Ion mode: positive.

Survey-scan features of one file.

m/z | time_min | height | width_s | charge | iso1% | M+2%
618.574 | 16.27 | 6.1e1 | 10 | - | - | -
632.588 | 16.30 | 6.3e1 | 15 | - | - | -
564.541 | 16.30 | 6.2e1 | 9 | - | - | -
566.551 | 16.31 | 7.9e1 | 14 | - | - | -
594.581 | 16.31 | 7.8e1 | 19 | - | - | -
338.338 | 16.31 | 6.6e1 | 14 | - | - | -
608.594 | 16.33 | 7.8e1 | 4 | - | - | -
578.540 | 16.33 | 6.7e1 | 4 | - | - | -
582.575 | 16.35 | 7.5e1 | 13 | - | - | -
606.574 | 16.35 | 7.4e1 | 23 | - | - | -
592.561 | 16.36 | 7.9e1 | 39 | - | - | -
580.567 | 16.37 | 6.9e1 | 6 | - | - | -
594.573 | 16.39 | 7.6e1 | 30 | - | - | -
101.069 | 16.41 | 1.5e2 | 85 | - | - | -
608.595 | 16.41 | 7.5e1 | 2 | - | - | -
604.552 | 16.41 | 6.2e1 | 4 | - | - | -
568.565 | 16.44 | 6.3e1 | 11 | 1 | 39 | -
618.566 | 16.47 | 6.0e1 | 5 | - | - | -
632.589 | 16.49 | 6.6e1 | 4 | - | - | -
578.542 | 16.52 | 6.7e1 | 11 | - | - | -
620.588 | 16.52 | 6.3e1 | 6 | - | - | -
662.622 | 16.54 | 6.0e1 | 10 | - | - | -
578.552 | 16.57 | 6.2e1 | 7 | - | - | -
622.601 | 16.58 | 7.5e1 | 11 | - | - | -
144.980 | 16.59 | 9.1e1 | 58 | - | - | -
604.560 | 16.59 | 7.1e1 | 11 | - | - | -
568.549 | 16.62 | 6.3e1 | 4 | - | - | -
650.628 | 16.65 | 6.0e1 | 15 | - | - | -
632.591 | 16.67 | 6.7e1 | 4 | - | - | -
552.533 | 16.67 | 6.1e1 | 11 | - | - | -
620.596 | 16.68 | 6.3e1 | 9 | - | - | -
652.638 | 16.69 | 6.0e1 | 18 | - | - | -
436.336 | 16.70 | 9.5e1 | 6 | 1 | 39 | -
578.547 | 16.70 | 7.8e1 | 12 | - | - | -
415.273 | 16.70 | 6.0e1 | 6 | - | - | -
413.255 | 16.71 | 9.1e2 | 4 | 1 | 31 | -
391.274 | 16.71 | 7.0e2 | 4 | - | - | -
803.523 | 16.71 | 2.1e2 | 4 | - | - | -
149.021 | 16.71 | 1.8e2 | 4 | 1 | 9 | -
167.031 | 16.71 | 6.2e1 | 4 | - | - | -
